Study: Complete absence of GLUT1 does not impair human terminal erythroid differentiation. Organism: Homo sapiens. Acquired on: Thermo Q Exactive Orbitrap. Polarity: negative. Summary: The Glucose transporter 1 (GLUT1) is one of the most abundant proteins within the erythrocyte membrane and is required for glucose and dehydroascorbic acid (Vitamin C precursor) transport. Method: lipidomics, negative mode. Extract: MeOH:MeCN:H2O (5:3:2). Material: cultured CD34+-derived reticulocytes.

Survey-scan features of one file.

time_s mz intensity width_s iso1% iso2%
174 567.5356 1.8e6 2 41 -
174 243.8991 1.5e6 24 - -
174 613.5598 1.1e6 3 41 8
174 201.9270 1.0e6 3 - -
174 368.2416 9.1e5 3 21 -
174 641.5727 7.8e5 3 - -
174 245.8946 5.7e5 24 - -
174 282.7657 4.9e5 3 - -
174 381.2409 3.4e5 3 - -
174 590.3827 3.0e5 3 - -
174 383.3168 2.9e5 5 30 -
174 918.6084 2.6e5 7 46 -
174 209.9485 2.5e5 19 20 28
174 341.2231 2.1e5 2 - -
174 383.1894 2.0e5 2 - -
174 200.1321 1.9e5 3 - -
174 351.2513 1.9e5 4 - -
174 814.5240 1.7e5 4 42 -
175 454.3902 2.2e5 3 - -
176 826.5250 4.4e5 7 42 -
176 824.5093 2.6e5 3 49 -
176 283.2853 2.0e5 4 - -
176 727.4431 1.8e5 2 - -
176 309.2800 3.7e5 4 25 -
177 876.5977 3.2e6 4 51 16
177 901.5459 3.3e5 8 62 -
178 187.0968 9.9e5 2 8 -
178 947.5900 2.2e5 3 70 23
179 655.4220 3.3e6 3 45 11
179 994.5904 1.3e6 3 60 22
179 165.0399 6.8e5 3 - -
179 1091.5776 5.3e5 3 77 35
179 571.4371 4.1e5 3 40 -
179 694.4670 3.7e5 3 41 -
179 931.5946 3.7e5 4 58 21
179 149.0085 3.4e5 3 - -
179 967.5715 2.6e5 3 59 45
179 1015.6270 2.2e5 3 55 -
179 397.3323 5.1e5 3 25 -
180 832.5717 1.8e6 5 50 19
